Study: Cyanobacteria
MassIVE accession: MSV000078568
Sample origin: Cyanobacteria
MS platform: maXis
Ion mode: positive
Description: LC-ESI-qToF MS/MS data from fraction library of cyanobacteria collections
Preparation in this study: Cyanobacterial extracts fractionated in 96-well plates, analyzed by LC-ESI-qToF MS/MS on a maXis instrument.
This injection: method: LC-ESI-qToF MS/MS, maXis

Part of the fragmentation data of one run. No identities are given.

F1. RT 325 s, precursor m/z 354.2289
177.0307 / 5; 264.1273 / 5; 275.2104 / 5; 279.1044 / 7; 279.1937 / 100; 279.2433 / 6; 297.1177 / 5; 311.1332 / 6; 329.1454 / 7; 352.2892 / 5

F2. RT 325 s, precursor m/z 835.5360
301.1753 / 100; 302.1797 / 20; 303.1785 / 3; 574.3452 / 5; 575.3574 / 2; 579.3602 / 72; 580.3623 / 27; 581.3692 / 7

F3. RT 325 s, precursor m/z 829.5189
301.1743 / 20; 437.2784 / 2; 573.3425 / 100; 574.3434 / 36; 575.3499 / 7; 576.3502 / 2; 577.3305 / 5; 579.3573 / 23

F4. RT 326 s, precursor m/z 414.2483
240.0999 / 100; 281.1417 / 17; 301.1758 / 28; 364.2259 / 39; 365.2235 / 18; 366.2381 / 43; 396.2524 / 62; 397.2502 / 23; 411.2699 / 41; 412.2714 / 25

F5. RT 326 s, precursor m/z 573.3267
279.1921 / 43; 280.1938 / 19; 301.2111 / 8; 315.1937 / 17; 317.1492 / 30; 318.1497 / 9; 319.1358 / 23; 319.2229 / 100; 320.2299 / 16; 320.2531 / 10

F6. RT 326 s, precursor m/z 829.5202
301.1746 / 32; 398.2618 / 4; 402.0877 / 3; 505.2512 / 3; 557.5303 / 3; 573.3431 / 100; 574.3487 / 39; 575.3506 / 13; 579.3625 / 15; 591.3813 / 3

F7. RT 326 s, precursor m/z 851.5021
295.1581 / 32; 301.1744 / 94; 313.1706 / 21; 341.2156 / 16; 573.3427 / 100; 574.3504 / 26; 591.3909 / 25; 592.3969 / 26; 593.3976 / 19; 597.2969 / 28

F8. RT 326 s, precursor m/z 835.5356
167.7930 / 3; 300.7178 / 2; 301.1756 / 100; 302.1782 / 18; 303.1777 / 6; 575.3469 / 6; 577.3384 / 3; 579.3602 / 55; 580.3647 / 28; 581.3701 / 3

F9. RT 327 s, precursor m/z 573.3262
279.1954 / 73; 280.2001 / 20; 301.2084 / 22; 315.1957 / 32; 317.1491 / 65; 318.1543 / 37; 319.1316 / 17; 319.2243 / 100; 320.2281 / 20; 571.3232 / 17

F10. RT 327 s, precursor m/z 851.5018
295.1598 / 16; 301.1739 / 100; 313.1685 / 19; 314.1672 / 11; 343.1354 / 12; 573.3431 / 57; 574.3505 / 22; 591.3917 / 18; 592.3936 / 19; 597.3054 / 16

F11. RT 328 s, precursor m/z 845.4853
295.1594 / 84; 301.1736 / 36; 313.1704 / 70; 331.1776 / 23; 551.3572 / 22; 552.3727 / 34; 573.3624 / 35; 591.3971 / 100; 592.3940 / 44; 593.4117 / 22

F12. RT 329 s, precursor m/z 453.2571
198.0595 / 63; 279.1927 / 95; 281.1271 / 100; 373.1664 / 80; 377.7451 / 61; 407.2304 / 56; 413.2654 / 95; 450.2330 / 57; 450.2872 / 77; 451.1848 / 70

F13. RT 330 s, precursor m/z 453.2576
113.0619 / 40; 138.0939 / 39; 198.0513 / 100; 235.1768 / 41; 280.1945 / 70; 295.1606 / 44; 299.1560 / 40; 313.1657 / 83; 353.1640 / 49; 434.3456 / 42

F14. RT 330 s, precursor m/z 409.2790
133.0618 / 41; 162.8930 / 49; 216.1425 / 53; 254.1337 / 41; 263.1303 / 45; 313.1699 / 62; 347.6774 / 54; 373.1838 / 45; 406.2591 / 52; 407.2718 / 100

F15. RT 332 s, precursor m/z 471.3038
87.9427 / 38; 225.1193 / 34; 225.2238 / 34; 279.1915 / 37; 281.1404 / 40; 313.1642 / 48; 343.2675 / 35; 372.2513 / 90; 373.2528 / 100; 416.6846 / 36

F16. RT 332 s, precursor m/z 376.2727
121.0638 / 10; 188.1054 / 10; 279.1933 / 44; 280.1986 / 9; 301.1747 / 8; 313.1732 / 8; 314.1732 / 9; 344.2586 / 100; 345.2642 / 18; 374.2660 / 10

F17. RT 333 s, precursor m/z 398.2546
98.0319 / 14; 301.1741 / 34; 319.2156 / 24; 324.1191 / 13; 341.7040 / 12; 358.1588 / 18; 361.2436 / 16; 393.2324 / 13; 395.2718 / 14; 396.2527 / 100

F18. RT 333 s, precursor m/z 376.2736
121.0655 / 21; 169.1590 / 6; 188.1053 / 9; 279.1921 / 50; 295.1543 / 6; 301.1759 / 9; 342.2421 / 16; 344.2577 / 100; 345.2601 / 39; 346.2736 / 6

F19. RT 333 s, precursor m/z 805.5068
199.0972 / 18; 295.1570 / 35; 313.1693 / 18; 396.2480 / 21; 398.2651 / 19; 409.2906 / 15; 414.2610 / 100; 415.2663 / 23; 416.2618 / 16; 551.3597 / 57

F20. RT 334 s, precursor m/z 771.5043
283.3300 / 4; 291.9079 / 4; 296.0907 / 4; 381.2958 / 5; 387.2716 / 4; 396.2511 / 84; 397.2512 / 33; 398.2670 / 100; 399.2709 / 26; 400.2684 / 10

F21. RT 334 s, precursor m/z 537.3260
265.1644 / 2; 279.1934 / 100; 280.1966 / 19; 281.1996 / 6; 323.1471 / 6; 324.1547 / 3; 503.3554 / 2; 535.3828 / 3

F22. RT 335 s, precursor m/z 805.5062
231.0875 / 19; 295.1574 / 44; 313.1700 / 37; 314.1719 / 24; 331.1799 / 21; 399.2659 / 14; 414.2579 / 27; 415.2639 / 15; 551.3606 / 100; 552.3623 / 24

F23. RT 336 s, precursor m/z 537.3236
279.1936 / 100; 280.1962 / 16; 281.2007 / 3; 323.1480 / 6; 535.3854 / 3

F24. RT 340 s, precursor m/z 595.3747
301.1749 / 47; 302.1770 / 12; 337.1800 / 12; 339.1915 / 100; 340.1946 / 20; 341.2015 / 9; 483.3570 / 9; 520.3121 / 8; 575.3862 / 10; 593.2775 / 24

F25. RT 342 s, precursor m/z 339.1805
91.0523 / 43; 144.0157 / 41; 149.1395 / 49; 160.9736 / 43; 259.2148 / 43; 263.1326 / 70; 295.1609 / 79; 306.1934 / 48; 313.1651 / 100; 320.2150 / 42

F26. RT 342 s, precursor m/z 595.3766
301.1753 / 51; 302.1824 / 8; 317.2217 / 6; 339.1894 / 100; 340.1951 / 25; 357.2031 / 5; 367.1882 / 5; 575.3812 / 7; 592.2963 / 9; 593.2780 / 15

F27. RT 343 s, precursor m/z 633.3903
263.1245 / 7; 305.1005 / 7; 313.1327 / 7; 317.2032 / 13; 339.1904 / 100; 340.1917 / 12; 340.2295 / 9; 341.2726 / 8; 378.2359 / 7; 573.3511 / 13

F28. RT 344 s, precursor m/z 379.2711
139.1030 / 11; 279.1927 / 100; 280.1951 / 22; 281.1982 / 15; 295.1572 / 42; 301.1744 / 25; 313.1696 / 20; 331.1731 / 14; 345.2570 / 14; 377.2297 / 68

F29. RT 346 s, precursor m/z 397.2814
98.0334 / 16; 179.1355 / 20; 219.1337 / 14; 295.1882 / 100; 313.1735 / 21; 317.2094 / 52; 318.2112 / 20; 319.2242 / 17; 321.2352 / 17; 379.2810 / 22

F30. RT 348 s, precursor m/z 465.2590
272.1350 / 93; 279.1982 / 77; 282.1584 / 68; 295.1976 / 67; 339.2004 / 77; 397.3047 / 100; 409.1190 / 84; 420.2374 / 81; 425.2080 / 68; 463.2800 / 88

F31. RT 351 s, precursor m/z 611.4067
149.0931 / 10; 166.0928 / 10; 181.0529 / 10; 195.9889 / 9; 256.2341 / 9; 317.2083 / 100; 318.2118 / 22; 360.2545 / 10; 548.0449 / 10; 609.3553 / 14

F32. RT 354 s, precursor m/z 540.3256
155.1055 / 66; 188.1088 / 59; 199.0587 / 86; 287.1642 / 61; 296.9471 / 66; 323.1432 / 100; 404.9045 / 69; 497.9636 / 58; 507.5110 / 69; 518.3037 / 60

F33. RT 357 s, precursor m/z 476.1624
159.0895 / 62; 359.7188 / 62; 369.2230 / 79; 410.1702 / 68; 411.1903 / 100; 413.8901 / 68; 428.1781 / 62; 441.2560 / 79; 441.3313 / 66; 458.2614 / 62

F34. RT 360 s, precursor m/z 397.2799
267.1559 / 100; 268.1599 / 16; 295.1870 / 22; 296.1909 / 29; 317.2104 / 30; 358.2029 / 16; 379.2826 / 35; 380.2386 / 17; 395.2386 / 18; 395.3092 / 19

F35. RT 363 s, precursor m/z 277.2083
121.1007 / 45; 147.1166 / 44; 149.0320 / 43; 151.1142 / 100; 163.1115 / 76; 230.9453 / 39; 237.1280 / 40; 241.1895 / 43; 259.2098 / 42; 275.1075 / 39

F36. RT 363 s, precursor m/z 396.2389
191.1090 / 29; 268.1552 / 26; 297.1392 / 32; 317.2091 / 100; 318.2077 / 58; 321.2558 / 26; 331.1058 / 33; 351.1960 / 31; 357.1538 / 27; 377.7178 / 36

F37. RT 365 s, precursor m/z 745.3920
268.0965 / 89; 282.1654 / 64; 340.2047 / 57; 399.1871 / 70; 413.2623 / 56; 487.8165 / 57; 632.3282 / 97; 633.3501 / 80; 650.0507 / 71; 743.4432 / 100

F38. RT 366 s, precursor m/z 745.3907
226.9504 / 51; 268.0899 / 48; 285.1275 / 32; 519.1960 / 34; 519.9534 / 31; 556.7815 / 32; 621.3159 / 35; 632.3273 / 100; 633.3271 / 66; 743.5979 / 47

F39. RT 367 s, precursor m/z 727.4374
186.9641 / 46; 206.1543 / 66; 283.1285 / 41; 293.1052 / 41; 371.1870 / 45; 445.0930 / 44; 576.7092 / 51; 723.4302 / 49; 724.4352 / 100; 725.4388 / 94

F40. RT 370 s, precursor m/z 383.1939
108.0839 / 15; 205.9106 / 15; 218.8980 / 14; 223.8748 / 14; 267.1192 / 14; 281.1520 / 15; 307.2233 / 100; 323.2329 / 15; 343.1342 / 17; 360.2383 / 21

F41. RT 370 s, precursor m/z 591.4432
106.9512 / 6; 142.0588 / 6; 279.2934 / 6; 293.1381 / 6; 307.2246 / 100; 308.2272 / 12; 316.2309 / 9; 446.3304 / 7; 589.2708 / 16; 591.4391 / 7

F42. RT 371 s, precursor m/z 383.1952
136.1190 / 21; 137.0562 / 20; 197.9702 / 21; 293.1060 / 20; 307.2221 / 100; 313.2043 / 35; 315.1937 / 30; 327.1391 / 41; 379.3128 / 20; 381.3206 / 25

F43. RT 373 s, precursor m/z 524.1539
239.1759 / 69; 279.2383 / 75; 281.1501 / 66; 457.6601 / 90; 467.8645 / 73; 470.7655 / 76; 472.9396 / 79; 498.4993 / 92; 512.0063 / 76; 522.5900 / 100

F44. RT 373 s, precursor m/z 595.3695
162.0945 / 52; 192.0458 / 56; 226.9592 / 54; 272.1385 / 52; 307.2168 / 72; 394.1691 / 54; 523.2787 / 53; 556.7847 / 52; 592.2706 / 100; 593.2754 / 70

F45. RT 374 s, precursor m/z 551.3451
65.9336 / 100; 126.0577 / 72; 139.0783 / 90; 164.9187 / 74; 195.1020 / 70; 199.0911 / 82; 290.1863 / 72; 364.1512 / 93; 375.2343 / 79; 507.8319 / 79

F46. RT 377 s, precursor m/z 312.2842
112.0747 / 4; 133.1068 / 4; 170.1559 / 4; 182.1570 / 4; 183.1832 / 4; 235.1251 / 7; 250.0646 / 4; 280.2630 / 100; 281.2664 / 26; 282.0785 / 4

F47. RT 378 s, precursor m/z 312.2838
109.1056 / 3; 148.9729 / 3; 170.1549 / 4; 189.1655 / 4; 199.1926 / 3; 230.8907 / 3; 280.2105 / 3; 280.2641 / 100; 281.2678 / 17; 282.2731 / 3

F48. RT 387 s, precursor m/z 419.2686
103.0117 / 56; 281.9050 / 59; 304.8752 / 60; 339.2557 / 67; 353.1948 / 75; 356.1912 / 73; 379.2229 / 100; 387.3841 / 72; 399.1585 / 60; 412.3447 / 57

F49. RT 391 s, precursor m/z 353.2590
122.0600 / 100; 179.9688 / 68; 202.9055 / 98; 223.0973 / 82; 255.0549 / 83; 294.1255 / 65; 313.1815 / 77; 333.2166 / 78; 334.9077 / 66; 351.1775 / 63

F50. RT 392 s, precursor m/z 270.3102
137.9685 / 90; 152.0070 / 86; 182.1562 / 75; 186.9216 / 80; 189.1700 / 100; 198.1073 / 75; 207.1765 / 92; 209.0883 / 80; 224.1387 / 71; 252.1334 / 73

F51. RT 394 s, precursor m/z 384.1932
129.0560 / 36; 251.1362 / 30; 270.3121 / 100; 324.3272 / 78; 341.2241 / 42; 352.2301 / 38; 359.2479 / 30; 367.4482 / 34; 378.1552 / 33; 381.2911 / 55

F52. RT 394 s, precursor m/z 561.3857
163.1150 / 93; 179.1477 / 100; 235.1298 / 91; 277.1317 / 90; 334.2820 / 79; 370.2608 / 95; 459.0333 / 84; 490.8139 / 88; 512.8232 / 91; 536.2870 / 79

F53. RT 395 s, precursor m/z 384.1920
197.9932 / 59; 223.1694 / 60; 234.8244 / 71; 270.3167 / 100; 271.1234 / 58; 274.2086 / 51; 316.8783 / 55; 326.9708 / 52; 334.1155 / 55; 381.2968 / 97

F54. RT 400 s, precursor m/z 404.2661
164.9175 / 94; 175.0232 / 87; 263.1291 / 96; 288.7939 / 85; 292.2260 / 83; 321.3114 / 92; 339.0407 / 100; 376.2441 / 98; 402.2745 / 88; 402.7548 / 90

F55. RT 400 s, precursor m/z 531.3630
133.0818 / 15; 153.0892 / 25; 161.1346 / 16; 197.0512 / 15; 231.0955 / 16; 276.8834 / 15; 404.2786 / 100; 405.2821 / 26; 491.2880 / 15; 529.3990 / 15

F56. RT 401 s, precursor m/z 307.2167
163.1563 / 71; 171.1383 / 77; 180.1512 / 74; 199.1683 / 82; 247.0327 / 77; 262.7237 / 67; 285.9400 / 65; 303.1841 / 70; 304.3112 / 73; 305.1590 / 100

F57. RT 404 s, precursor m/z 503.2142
136.0477 / 76; 166.0837 / 79; 188.0695 / 61; 220.0969 / 61; 235.1266 / 100; 248.0919 / 78; 278.0510 / 65; 415.1712 / 71; 500.1878 / 73; 500.7932 / 74

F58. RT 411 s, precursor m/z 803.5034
263.9282 / 10; 294.2840 / 9; 382.2714 / 44; 394.2076 / 9; 418.2679 / 8; 444.2434 / 100; 445.2471 / 29; 446.2454 / 25; 548.3416 / 8; 610.3216 / 8

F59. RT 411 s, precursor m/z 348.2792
136.9520 / 100; 209.1295 / 84; 250.1447 / 100; 268.1503 / 82; 287.3176 / 76; 309.2389 / 73; 316.2272 / 84; 345.0349 / 86; 345.2567 / 75; 346.1742 / 87

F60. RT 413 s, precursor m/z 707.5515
348.2872 / 35; 349.2903 / 7; 382.2714 / 100; 383.2732 / 29; 384.2792 / 3

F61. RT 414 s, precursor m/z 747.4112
308.8682 / 10; 363.1557 / 12; 382.2724 / 54; 383.2736 / 100; 384.2789 / 75; 385.2760 / 35; 421.2313 / 11; 567.2225 / 11; 644.2814 / 10; 646.1161 / 10

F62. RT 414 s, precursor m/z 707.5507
348.2877 / 26; 349.2890 / 9; 382.2720 / 100; 383.2744 / 26; 384.2783 / 5

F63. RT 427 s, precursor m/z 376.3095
137.0169 / 82; 229.0784 / 79; 239.1553 / 97; 244.1228 / 69; 264.1213 / 100; 328.2164 / 77; 343.2844 / 97; 354.1264 / 86; 373.1523 / 77; 374.2346 / 89

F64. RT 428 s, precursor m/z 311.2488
109.1017 / 30; 125.0861 / 31; 225.1113 / 25; 233.1105 / 22; 263.2350 / 34; 281.2413 / 24; 308.2383 / 29; 308.7485 / 23; 309.1311 / 100; 309.2097 / 30

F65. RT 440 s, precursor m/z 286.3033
123.0848 / 63; 157.0559 / 94; 205.8590 / 75; 220.9350 / 63; 236.1374 / 66; 238.0554 / 72; 241.1416 / 77; 263.1849 / 81; 284.3125 / 88; 284.3383 / 100

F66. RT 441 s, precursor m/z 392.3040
178.1207 / 18; 220.1687 / 23; 221.1752 / 100; 222.1846 / 38; 236.1604 / 51; 249.2115 / 17; 250.1786 / 33; 290.2070 / 18; 374.3030 / 35; 375.3073 / 23

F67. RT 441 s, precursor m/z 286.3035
133.1044 / 69; 151.8996 / 58; 158.9668 / 55; 207.1771 / 100; 220.9514 / 71; 268.3000 / 50; 268.7043 / 69; 284.2529 / 50; 284.2932 / 71; 284.3246 / 80

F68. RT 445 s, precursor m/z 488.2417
140.0688 / 61; 195.9881 / 66; 221.0640 / 73; 279.1834 / 100; 288.9182 / 93; 322.1674 / 88; 382.1134 / 72; 406.1762 / 90; 470.2413 / 93; 483.8969 / 63

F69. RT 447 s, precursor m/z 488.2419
217.1028 / 40; 320.1731 / 100; 350.8871 / 49; 359.2153 / 39; 378.2494 / 37; 380.8039 / 40; 383.1528 / 37; 470.2408 / 64; 471.2457 / 45; 472.2280 / 40

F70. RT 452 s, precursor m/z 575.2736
134.0674 / 73; 135.0461 / 75; 158.9685 / 71; 248.0914 / 91; 369.1733 / 70; 404.2756 / 100; 418.8798 / 74; 427.1835 / 78; 527.2282 / 75; 573.1419 / 73

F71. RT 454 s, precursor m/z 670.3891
163.0764 / 78; 164.1066 / 60; 226.9580 / 88; 271.1690 / 78; 283.2592 / 59; 368.2126 / 87; 430.9255 / 59; 531.1918 / 59; 610.3761 / 83; 611.3869 / 100

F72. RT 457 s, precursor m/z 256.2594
97.1028 / 9; 113.1323 / 7; 117.0751 / 7; 158.9305 / 7; 189.1626 / 11; 190.1640 / 8; 208.1678 / 7; 212.0963 / 7; 232.0259 / 7; 256.2631 / 100

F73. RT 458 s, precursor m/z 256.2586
71.0375 / 74; 100.0743 / 74; 109.0970 / 74; 130.1224 / 100; 137.1257 / 74; 147.0939 / 95; 197.0161 / 91; 226.2432 / 84; 240.1584 / 91; 244.1714 / 93

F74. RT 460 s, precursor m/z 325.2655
150.9393 / 73; 268.3024 / 68; 279.2389 / 100; 286.2904 / 68; 286.3109 / 88; 287.9070 / 80; 295.1160 / 85; 312.2401 / 86; 323.1659 / 82; 323.3494 / 70

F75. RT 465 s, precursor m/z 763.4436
90.9812 / 40; 226.9494 / 70; 290.1429 / 37; 347.2694 / 36; 378.1742 / 35; 487.3502 / 35; 636.3547 / 100; 637.3715 / 96; 649.3987 / 31; 693.4042 / 31

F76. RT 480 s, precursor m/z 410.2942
183.1949 / 100; 237.1137 / 76; 269.2656 / 83; 272.9415 / 97; 381.3707 / 80; 387.3117 / 80; 391.2061 / 76; 394.9499 / 90; 403.8534 / 75; 407.2715 / 71

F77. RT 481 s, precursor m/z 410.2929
100.9285 / 78; 118.0401 / 94; 301.1410 / 94; 323.2263 / 89; 342.8606 / 96; 371.1557 / 85; 372.1627 / 100; 385.2581 / 81; 395.7723 / 87; 408.3841 / 85

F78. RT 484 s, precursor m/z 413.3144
151.1034 / 42; 243.9362 / 38; 248.9089 / 42; 327.2042 / 38; 329.2410 / 42; 371.1736 / 72; 394.3011 / 44; 410.3142 / 100; 411.3008 / 49; 411.3408 / 53

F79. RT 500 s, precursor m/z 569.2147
132.1010 / 49; 185.1340 / 48; 200.9498 / 53; 204.9352 / 52; 226.9540 / 100; 362.9296 / 93; 363.9243 / 60; 371.2276 / 48; 443.8409 / 49; 472.9860 / 60

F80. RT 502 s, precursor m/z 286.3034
119.0846 / 72; 157.8923 / 41; 158.1174 / 44; 165.1624 / 41; 185.1147 / 44; 207.1370 / 47; 208.1807 / 45; 220.9362 / 84; 266.2894 / 46; 284.2920 / 100

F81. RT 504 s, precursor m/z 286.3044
84.0453 / 56; 135.1138 / 63; 138.0999 / 56; 149.1338 / 56; 166.1665 / 76; 173.1588 / 78; 207.1371 / 55; 220.9329 / 63; 261.2387 / 65; 284.3000 / 100

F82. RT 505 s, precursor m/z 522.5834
158.9592 / 84; 207.0998 / 96; 207.1342 / 82; 235.1332 / 100; 270.3114 / 86; 372.1708 / 88; 453.3480 / 82; 467.2862 / 92; 480.3184 / 84; 506.8399 / 86

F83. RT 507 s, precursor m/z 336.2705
131.0032 / 100; 149.8124 / 59; 179.1347 / 83; 187.1301 / 74; 200.9551 / 62; 205.1486 / 78; 230.7833 / 61; 289.9066 / 64; 293.1750 / 67; 299.3017 / 65

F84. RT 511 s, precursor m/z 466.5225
242.2909 / 88; 264.9664 / 76; 370.2731 / 68; 385.2000 / 79; 392.2142 / 71; 397.1079 / 71; 412.8318 / 88; 423.2437 / 100; 441.6548 / 66; 464.1643 / 68

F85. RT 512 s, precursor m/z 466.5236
135.0537 / 51; 239.1465 / 49; 301.9446 / 46; 332.9635 / 49; 339.2870 / 100; 365.1451 / 46; 382.2067 / 49; 391.2416 / 50; 423.2467 / 48; 425.6900 / 57

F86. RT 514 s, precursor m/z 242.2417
178.1267 / 66; 181.0840 / 66; 196.1314 / 81; 196.1633 / 79; 205.1427 / 63; 207.1254 / 89; 213.1363 / 69; 217.0409 / 74; 224.2435 / 100; 225.2428 / 74

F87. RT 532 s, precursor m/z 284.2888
50.9877 / 87; 116.1088 / 73; 125.0971 / 85; 143.9118 / 100; 155.1066 / 94; 209.8978 / 73; 218.0505 / 81; 229.1716 / 73; 233.9556 / 94; 282.1595 / 73

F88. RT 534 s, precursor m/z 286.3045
129.0042 / 7; 135.0535 / 7; 150.1535 / 7; 153.9343 / 7; 198.8843 / 8; 220.9373 / 10; 261.1483 / 8; 262.1042 / 8; 265.1800 / 8; 284.2979 / 100

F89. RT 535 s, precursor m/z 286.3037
111.1187 / 26; 135.1160 / 22; 141.1682 / 21; 160.1429 / 21; 186.2181 / 19; 217.1259 / 19; 238.8294 / 25; 253.9572 / 20; 268.2970 / 30; 284.2951 / 100

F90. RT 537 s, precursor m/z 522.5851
184.8928 / 94; 269.3080 / 98; 299.1091 / 90; 388.8678 / 86; 407.8257 / 86; 457.1178 / 88; 470.1206 / 80; 519.3198 / 100; 519.3573 / 94; 519.4785 / 92

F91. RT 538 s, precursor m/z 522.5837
155.1044 / 81; 184.8929 / 98; 227.9117 / 81; 407.1952 / 88; 457.4966 / 98; 478.9283 / 85; 488.8333 / 100; 489.8017 / 90; 506.2711 / 85; 519.8552 / 94

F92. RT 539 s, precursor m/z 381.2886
149.1312 / 92; 220.1594 / 75; 255.1622 / 77; 285.2534 / 78; 295.1909 / 100; 305.2172 / 72; 322.8639 / 75; 323.2286 / 95; 350.2766 / 70; 360.3697 / 70

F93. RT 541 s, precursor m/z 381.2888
109.1006 / 100; 127.1123 / 47; 186.9223 / 38; 233.0775 / 50; 240.2339 / 36; 280.2183 / 60; 295.1990 / 35; 315.0321 / 57; 364.2939 / 42; 378.1756 / 40

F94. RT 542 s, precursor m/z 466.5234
226.9449 / 56; 227.2094 / 57; 237.2180 / 52; 302.8721 / 60; 330.9239 / 61; 353.3058 / 100; 354.3018 / 92; 386.1810 / 60; 415.1965 / 57; 453.1999 / 54

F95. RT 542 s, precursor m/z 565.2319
158.9618 / 13; 226.9522 / 11; 452.2171 / 9; 476.2586 / 9; 503.2431 / 16; 504.2437 / 14; 521.2551 / 9; 537.2609 / 13; 538.2559 / 10; 565.2397 / 100

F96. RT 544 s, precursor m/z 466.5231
242.2766 / 34; 268.8867 / 32; 270.3210 / 32; 289.3037 / 38; 322.8745 / 38; 353.3034 / 100; 354.3175 / 50; 442.2151 / 39; 445.0398 / 32; 463.7868 / 41

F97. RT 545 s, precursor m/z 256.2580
123.1178 / 73; 137.0985 / 80; 140.1416 / 71; 170.0412 / 98; 179.9105 / 95; 188.9926 / 77; 189.1951 / 75; 197.0282 / 93; 221.0548 / 100; 233.0529 / 91

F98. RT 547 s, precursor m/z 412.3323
130.0815 / 6; 148.0967 / 14; 167.1656 / 5; 338.3028 / 11; 352.3202 / 100; 353.3249 / 29; 354.3326 / 8; 370.3269 / 12; 380.3154 / 23; 381.3215 / 10

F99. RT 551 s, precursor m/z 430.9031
158.9676 / 25; 226.9533 / 100; 247.8934 / 26; 290.1409 / 30; 352.3185 / 57; 354.3109 / 27; 388.1898 / 27; 428.2107 / 25; 428.3713 / 25; 429.2790 / 27

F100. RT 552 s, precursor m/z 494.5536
158.9644 / 66; 226.9505 / 100; 288.9265 / 67; 346.0890 / 64; 417.6654 / 79; 426.1346 / 66; 437.7832 / 71; 444.9649 / 88; 450.1442 / 71; 492.3065 / 64

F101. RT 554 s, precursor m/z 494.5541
161.1292 / 26; 220.9280 / 30; 226.9527 / 100; 242.2862 / 29; 288.9224 / 54; 303.1146 / 31; 381.2929 / 37; 385.2320 / 30; 483.1181 / 26; 492.5415 / 46

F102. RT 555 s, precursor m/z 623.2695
288.9250 / 39; 352.8922 / 50; 385.2468 / 38; 486.8643 / 52; 535.2706 / 41; 545.2543 / 92; 546.2527 / 53; 573.2466 / 100; 600.7382 / 44; 621.3961 / 42

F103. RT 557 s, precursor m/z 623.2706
475.2255 / 47; 486.2034 / 65; 503.2390 / 50; 526.3403 / 41; 534.8240 / 44; 545.2495 / 66; 546.2531 / 69; 573.2524 / 63; 574.2553 / 57; 605.2705 / 100

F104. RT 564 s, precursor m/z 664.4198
166.0897 / 55; 226.9500 / 81; 256.1505 / 59; 314.2419 / 53; 430.9109 / 71; 592.8257 / 48; 661.4493 / 85; 661.4877 / 55; 661.9664 / 100; 662.4841 / 58

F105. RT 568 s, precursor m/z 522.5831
207.9145 / 53; 225.1840 / 57; 232.0707 / 49; 320.8690 / 87; 385.9005 / 49; 388.8534 / 100; 510.9937 / 47; 519.3079 / 56; 520.2606 / 51; 520.5820 / 66

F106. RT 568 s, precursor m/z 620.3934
118.9743 / 84; 281.1859 / 66; 294.9537 / 70; 314.7435 / 66; 470.3379 / 80; 483.7843 / 68; 536.2853 / 70; 564.2845 / 66; 610.4255 / 69; 618.4280 / 100

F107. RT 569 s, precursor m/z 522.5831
184.8878 / 66; 233.0627 / 64; 253.8755 / 64; 268.0623 / 64; 268.3038 / 62; 270.3190 / 100; 372.8705 / 65; 426.3807 / 60; 489.7850 / 61; 519.3165 / 58

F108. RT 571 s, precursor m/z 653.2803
226.9556 / 47; 503.2517 / 40; 523.2993 / 37; 549.2820 / 45; 566.2957 / 49; 575.2725 / 40; 576.2634 / 37; 620.4090 / 100; 620.9235 / 52; 650.3998 / 48

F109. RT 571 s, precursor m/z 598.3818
133.0932 / 72; 226.9565 / 57; 289.1658 / 60; 345.2274 / 65; 362.9242 / 61; 449.3709 / 58; 480.2670 / 57; 595.9209 / 100; 596.3954 / 81; 596.8734 / 63

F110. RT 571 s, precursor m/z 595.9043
226.9553 / 100; 275.1622 / 52; 333.7852 / 57; 456.8678 / 49; 494.5569 / 72; 518.3148 / 51; 562.8526 / 53; 587.4122 / 69; 592.3125 / 75; 593.3716 / 70

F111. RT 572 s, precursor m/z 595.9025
169.8134 / 91; 210.9089 / 76; 252.8736 / 87; 254.1387 / 78; 268.9626 / 80; 428.8701 / 83; 539.4551 / 93; 562.8669 / 81; 570.7068 / 78; 592.3478 / 100

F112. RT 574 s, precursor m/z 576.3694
219.0777 / 80; 221.1235 / 88; 252.8778 / 100; 342.9538 / 75; 371.1972 / 72; 482.7646 / 77; 507.2263 / 77; 562.6308 / 92; 573.8484 / 72; 573.9060 / 100

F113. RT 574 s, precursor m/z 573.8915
226.9536 / 100; 251.1152 / 78; 259.0215 / 75; 424.8085 / 75; 439.7493 / 72; 439.8929 / 73; 541.3654 / 82; 570.3123 / 79; 570.8398 / 70; 573.8921 / 81

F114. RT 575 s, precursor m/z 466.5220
158.9621 / 78; 226.9590 / 95; 232.1463 / 84; 235.1269 / 100; 259.2395 / 91; 299.7675 / 85; 322.2823 / 80; 356.8288 / 84; 358.2021 / 85; 374.0781 / 93

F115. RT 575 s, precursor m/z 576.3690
115.1123 / 29; 213.1109 / 32; 214.0997 / 33; 438.1462 / 36; 531.5859 / 31; 561.2914 / 29; 565.9539 / 36; 573.3914 / 69; 573.9064 / 100; 574.4094 / 69

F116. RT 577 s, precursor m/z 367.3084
95.0246 / 59; 184.8942 / 59; 252.8935 / 57; 255.0085 / 73; 258.2886 / 59; 301.1711 / 55; 349.3359 / 72; 364.8073 / 64; 365.1329 / 100; 365.3320 / 57

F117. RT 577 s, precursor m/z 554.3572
200.0961 / 100; 234.9101 / 87; 307.2235 / 89; 335.8313 / 70; 393.2204 / 79; 403.2984 / 71; 420.8886 / 100; 456.7444 / 70; 518.3554 / 81; 551.8902 / 70

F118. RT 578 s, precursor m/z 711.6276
226.9491 / 13; 247.9532 / 6; 320.8906 / 5; 367.3179 / 100; 368.3197 / 36; 369.3197 / 8; 438.1586 / 6; 707.5606 / 8; 707.7968 / 6; 708.9512 / 9
